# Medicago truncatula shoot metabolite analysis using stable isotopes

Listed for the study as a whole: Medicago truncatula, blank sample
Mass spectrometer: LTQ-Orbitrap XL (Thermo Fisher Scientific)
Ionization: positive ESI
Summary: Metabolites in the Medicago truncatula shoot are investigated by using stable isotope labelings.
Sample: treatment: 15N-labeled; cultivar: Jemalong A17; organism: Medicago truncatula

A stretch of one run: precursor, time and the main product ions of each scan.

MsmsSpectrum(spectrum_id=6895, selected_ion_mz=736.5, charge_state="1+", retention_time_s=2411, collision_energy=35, peak_list=[(595.5,100)])

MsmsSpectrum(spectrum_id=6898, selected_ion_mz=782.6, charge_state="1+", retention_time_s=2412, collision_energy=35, peak_list=[(443.3,3),(475.0,2),(501.6,3),(502.5,36),(503.4,4),(518.3,2),(520.6,26),(576.6,3),(582.6,2),(597.8,3),(598.7,7),(599.5,6),(620.8,3),(640.5,5),(641.7,9),(721.3,6),(722.4,100),(723.4,56),(759.9,4),(764.4,6)])

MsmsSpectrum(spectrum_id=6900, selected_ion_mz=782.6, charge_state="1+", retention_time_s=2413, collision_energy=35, peak_list=[(269.4,8),(303.0,4),(317.3,19),(323.3,7),(461.4,7),(478.1,7),(479.6,5),(489.3,7),(502.4,31),(503.5,32),(520.4,34),(521.4,25),(525.2,6),(527.4,15),(559.5,4),(569.3,7),(600.6,23),(609.0,7),(611.6,6),(614.3,8),(621.7,17),(629.5,11),(643.0,11),(647.2,5),(651.5,4),(652.4,5),(696.4,9),(698.5,5),(706.3,8),(723.4,19),(724.4,100),(734.9,7),(748.7,17),(749.4,4),(751.4,4),(765.5,31)])

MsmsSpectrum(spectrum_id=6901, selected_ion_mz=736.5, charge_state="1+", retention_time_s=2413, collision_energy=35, peak_list=[(595.4,100)])

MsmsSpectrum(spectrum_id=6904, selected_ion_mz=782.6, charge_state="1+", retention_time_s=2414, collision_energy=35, peak_list=[(322.0,2),(385.4,3),(457.2,2),(502.5,46),(520.4,24),(598.3,11),(599.6,17),(627.1,2),(639.3,3),(641.7,6),(668.8,2),(674.3,3),(695.3,3),(721.9,38),(722.6,100),(723.5,65),(732.8,2),(734.6,2),(736.7,5),(749.3,2),(763.5,11),(764.7,6)])

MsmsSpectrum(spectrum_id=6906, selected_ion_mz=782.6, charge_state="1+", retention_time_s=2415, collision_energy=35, peak_list=[(255.0,3),(332.4,6),(335.3,3),(435.1,5),(461.5,8),(483.5,3),(502.5,36),(503.6,34),(504.4,3),(520.3,22),(521.3,4),(578.2,3),(578.8,3),(581.1,17),(593.4,4),(600.6,22),(601.4,6),(603.6,5),(611.4,6),(617.5,5),(621.6,3),(641.3,22),(657.3,6),(661.8,6),(685.7,11),(689.5,7),(700.4,4),(709.6,7),(717.7,5),(723.3,18),(724.6,100),(725.5,8),(751.5,5),(755.8,4),(765.4,7),(766.0,8)])

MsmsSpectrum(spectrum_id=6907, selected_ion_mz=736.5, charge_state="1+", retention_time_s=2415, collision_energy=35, peak_list=[(595.5,100)])

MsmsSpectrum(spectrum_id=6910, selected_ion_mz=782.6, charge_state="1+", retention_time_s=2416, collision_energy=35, peak_list=[(385.2,2),(501.9,4),(502.6,23),(520.4,20),(598.5,17),(599.6,9),(641.1,9),(721.3,7),(722.4,100),(723.3,44),(749.4,3),(763.4,3),(764.4,3)])

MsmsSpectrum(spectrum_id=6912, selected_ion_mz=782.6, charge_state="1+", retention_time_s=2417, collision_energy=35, peak_list=[(233.4,5),(263.1,6),(294.3,4),(295.4,3),(317.5,4),(321.2,5),(353.1,5),(384.1,7),(385.2,12),(393.6,10),(403.1,4),(454.6,8),(460.4,5),(475.3,5),(502.5,43),(503.3,43),(505.5,6),(520.6,38),(521.4,35),(540.4,6),(545.3,8),(597.7,9),(600.5,10),(642.5,11),(673.6,6),(681.6,7),(692.2,5),(696.5,4),(698.2,7),(721.6,9),(723.3,100),(724.5,79),(737.1,4),(763.7,6),(765.3,27),(774.5,4)])

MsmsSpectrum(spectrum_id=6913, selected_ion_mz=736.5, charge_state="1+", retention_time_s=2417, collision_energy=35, peak_list=[(455.3,2),(595.5,100)])

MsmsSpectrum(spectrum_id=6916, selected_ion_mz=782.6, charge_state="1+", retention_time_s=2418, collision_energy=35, peak_list=[(385.2,2),(443.6,3),(479.7,3),(502.4,27),(503.6,3),(520.3,19),(543.4,2),(577.5,2),(597.3,4),(598.4,19),(599.4,9),(617.0,3),(641.5,7),(684.1,2),(684.7,3),(721.8,21),(722.5,100),(723.5,43),(747.0,3),(750.7,2),(763.8,12),(764.6,8)])

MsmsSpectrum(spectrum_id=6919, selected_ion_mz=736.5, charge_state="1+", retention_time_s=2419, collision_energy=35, peak_list=[(595.5,100)])

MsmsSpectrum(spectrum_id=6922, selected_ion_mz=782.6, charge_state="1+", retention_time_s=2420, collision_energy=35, peak_list=[(283.3,3),(479.4,4),(502.5,13),(520.4,10),(576.8,3),(598.4,7),(599.7,11),(616.3,2),(641.5,4),(647.9,2),(666.6,3),(721.5,15),(722.5,100),(723.5,46),(735.3,2),(752.5,4),(764.1,2)])

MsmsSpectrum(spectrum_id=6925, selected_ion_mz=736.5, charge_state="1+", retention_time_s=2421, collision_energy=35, peak_list=[(595.5,100)])

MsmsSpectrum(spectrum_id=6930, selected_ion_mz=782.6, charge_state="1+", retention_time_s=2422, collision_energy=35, peak_list=[(295.2,5),(298.3,5),(307.1,11),(329.2,6),(369.6,15),(394.4,5),(428.4,7),(447.4,11),(463.5,5),(467.4,4),(469.5,7),(471.5,9),(473.5,8),(485.3,8),(502.5,35),(503.6,35),(517.3,5),(520.3,44),(521.5,16),(526.8,12),(536.6,5),(559.5,10),(578.7,6),(599.2,18),(600.9,5),(651.1,7),(685.6,15),(694.1,8),(696.7,6),(720.3,5),(723.5,83),(724.4,100),(737.9,8),(739.6,4),(747.4,10),(765.4,26)])

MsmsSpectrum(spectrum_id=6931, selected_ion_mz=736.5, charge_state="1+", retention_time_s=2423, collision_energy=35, peak_list=[(595.4,100)])

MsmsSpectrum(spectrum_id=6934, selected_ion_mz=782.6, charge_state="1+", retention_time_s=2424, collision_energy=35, peak_list=[(445.6,5),(479.2,3),(501.2,2),(502.4,28),(504.2,2),(520.3,18),(525.5,2),(577.8,5),(586.6,2),(590.3,4),(597.8,5),(598.5,8),(599.6,9),(641.4,15),(684.4,5),(721.4,6),(722.5,100),(723.6,53),(739.6,3),(763.2,8),(764.2,3)])

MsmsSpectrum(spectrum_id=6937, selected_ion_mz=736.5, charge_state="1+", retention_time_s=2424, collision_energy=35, peak_list=[(455.3,2),(595.5,100)])

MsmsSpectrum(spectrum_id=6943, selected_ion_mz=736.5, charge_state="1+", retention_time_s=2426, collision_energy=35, peak_list=[(455.3,2),(595.5,100)])

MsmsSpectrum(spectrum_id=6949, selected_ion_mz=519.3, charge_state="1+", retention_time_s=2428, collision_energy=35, peak_list=[(184.1,83),(185.1,100),(500.4,53),(501.4,89)])

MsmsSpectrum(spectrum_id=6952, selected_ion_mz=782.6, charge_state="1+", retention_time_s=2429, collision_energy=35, peak_list=[(225.4,2),(277.4,3),(414.5,4),(447.4,3),(462.3,2),(502.4,42),(513.7,2),(520.5,17),(543.5,4),(597.5,3),(598.6,13),(599.5,10),(620.7,2),(638.5,2),(641.2,13),(721.4,9),(722.4,100),(723.5,64),(736.5,3),(739.2,3),(764.7,5)])

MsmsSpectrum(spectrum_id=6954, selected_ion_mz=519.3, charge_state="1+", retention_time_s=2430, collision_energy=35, peak_list=[(184.1,90),(185.1,100),(500.3,56),(501.4,84)])

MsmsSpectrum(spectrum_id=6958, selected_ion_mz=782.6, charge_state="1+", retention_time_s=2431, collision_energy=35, peak_list=[(493.0,7),(502.4,13),(520.4,23),(576.3,2),(577.6,2),(597.9,11),(598.7,15),(599.7,9),(639.4,2),(641.4,11),(648.6,3),(653.4,4),(655.4,3),(659.9,3),(684.2,3),(693.0,2),(697.1,3),(699.7,4),(721.7,16),(722.4,100),(723.4,33),(763.4,4)])

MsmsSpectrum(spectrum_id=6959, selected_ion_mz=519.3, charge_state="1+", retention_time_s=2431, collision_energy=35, peak_list=[(184.1,80),(185.1,100),(500.4,50),(501.4,81)])

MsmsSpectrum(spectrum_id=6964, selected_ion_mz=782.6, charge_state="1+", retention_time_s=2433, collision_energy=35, peak_list=[(385.6,5),(488.2,2),(502.4,28),(520.5,26),(525.4,7),(526.5,3),(575.5,3),(598.6,10),(599.6,5),(616.7,3),(641.5,5),(722.3,100),(723.4,36),(731.4,2)])

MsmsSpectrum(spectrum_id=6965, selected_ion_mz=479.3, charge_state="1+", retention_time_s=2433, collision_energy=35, peak_list=[(337.3,100),(338.4,5),(461.3,4)])

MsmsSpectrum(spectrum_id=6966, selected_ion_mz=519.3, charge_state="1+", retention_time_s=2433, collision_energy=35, peak_list=[(184.1,89),(185.1,100),(500.4,54),(501.4,79)])

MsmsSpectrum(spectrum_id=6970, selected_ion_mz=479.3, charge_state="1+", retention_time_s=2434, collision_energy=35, peak_list=[(337.3,100),(338.4,4),(461.4,4)])

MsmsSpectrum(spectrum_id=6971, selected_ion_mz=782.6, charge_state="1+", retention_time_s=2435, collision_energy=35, peak_list=[(345.4,2),(502.4,27),(503.3,3),(520.4,27),(577.4,2),(598.6,18),(599.5,10),(641.0,4),(721.8,22),(722.6,100),(723.5,49),(764.5,5)])

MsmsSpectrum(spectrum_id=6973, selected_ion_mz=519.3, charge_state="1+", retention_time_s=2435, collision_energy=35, peak_list=[(184.1,89),(185.1,100),(500.4,52),(501.4,81)])

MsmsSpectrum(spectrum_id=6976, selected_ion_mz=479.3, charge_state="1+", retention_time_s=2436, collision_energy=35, peak_list=[(337.3,100),(338.4,5),(461.4,3)])

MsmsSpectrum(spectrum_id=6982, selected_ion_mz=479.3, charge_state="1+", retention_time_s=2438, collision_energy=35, peak_list=[(337.3,100),(338.3,5),(461.3,4)])

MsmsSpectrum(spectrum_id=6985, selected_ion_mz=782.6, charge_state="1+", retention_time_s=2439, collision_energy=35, peak_list=[(253.6,11),(278.4,8),(323.1,7),(366.1,9),(379.4,10),(403.1,7),(442.2,9),(453.1,12),(467.7,7),(471.7,13),(487.4,13),(502.5,48),(503.5,59),(507.4,6),(520.4,30),(521.4,23),(526.4,7),(534.6,12),(553.6,16),(567.4,24),(588.8,8),(598.7,11),(600.5,26),(621.8,9),(623.5,7),(642.5,38),(685.7,7),(686.3,13),(696.6,19),(719.9,6),(723.2,31),(724.4,100),(737.4,12),(744.4,6),(751.3,13),(765.7,50)])

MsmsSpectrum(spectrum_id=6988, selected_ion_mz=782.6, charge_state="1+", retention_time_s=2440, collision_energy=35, peak_list=[(385.6,2),(502.3,24),(520.5,17),(576.7,2),(598.5,21),(599.4,8),(641.5,5),(707.4,3),(721.7,15),(722.5,100),(723.5,29),(763.7,6)])

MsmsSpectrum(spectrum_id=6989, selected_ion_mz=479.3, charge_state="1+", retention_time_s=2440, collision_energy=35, peak_list=[(337.3,100),(338.4,4),(461.3,4)])

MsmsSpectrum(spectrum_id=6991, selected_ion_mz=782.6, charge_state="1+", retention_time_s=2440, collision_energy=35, peak_list=[(233.4,3),(283.1,3),(317.5,3),(335.3,5),(345.5,8),(367.4,4),(377.5,8),(385.6,4),(435.4,3),(439.5,6),(453.2,5),(473.6,5),(502.4,36),(503.6,31),(520.3,12),(521.3,22),(563.7,3),(578.8,5),(583.3,11),(585.8,3),(598.5,4),(600.3,26),(602.6,4),(611.4,11),(626.8,9),(642.7,20),(702.2,5),(723.3,18),(724.5,100),(737.5,7),(747.5,4),(755.2,3),(760.8,8),(764.7,5),(765.7,39),(767.6,4)])

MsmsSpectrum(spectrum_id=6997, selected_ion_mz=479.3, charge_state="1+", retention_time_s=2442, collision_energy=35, peak_list=[(337.3,100),(338.3,4),(419.3,2),(461.2,6)])

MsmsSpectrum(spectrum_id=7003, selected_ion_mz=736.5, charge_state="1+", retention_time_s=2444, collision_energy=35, peak_list=[(595.4,100)])

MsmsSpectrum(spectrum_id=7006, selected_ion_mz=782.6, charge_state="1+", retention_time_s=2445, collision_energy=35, peak_list=[(359.6,3),(385.5,2),(502.5,28),(520.3,16),(576.5,2),(598.6,8),(599.6,8),(641.6,3),(700.7,4),(720.7,5),(722.4,100),(723.5,41),(751.4,3),(763.8,4)])

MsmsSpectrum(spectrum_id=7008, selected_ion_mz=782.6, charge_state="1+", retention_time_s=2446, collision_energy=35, peak_list=[(260.2,3),(324.9,5),(349.3,3),(386.3,2),(389.7,2),(391.0,3),(395.4,4),(407.0,3),(409.5,6),(413.7,3),(431.1,5),(488.9,4),(502.5,61),(503.6,16),(520.5,9),(521.5,10),(531.5,6),(567.8,4),(587.1,3),(593.6,6),(599.2,5),(600.5,14),(621.7,6),(642.6,7),(644.6,6),(646.6,3),(723.4,100),(724.4,35),(725.7,4),(733.7,5),(740.5,3),(748.0,4),(751.5,3),(754.4,5),(765.5,11),(766.1,4)])
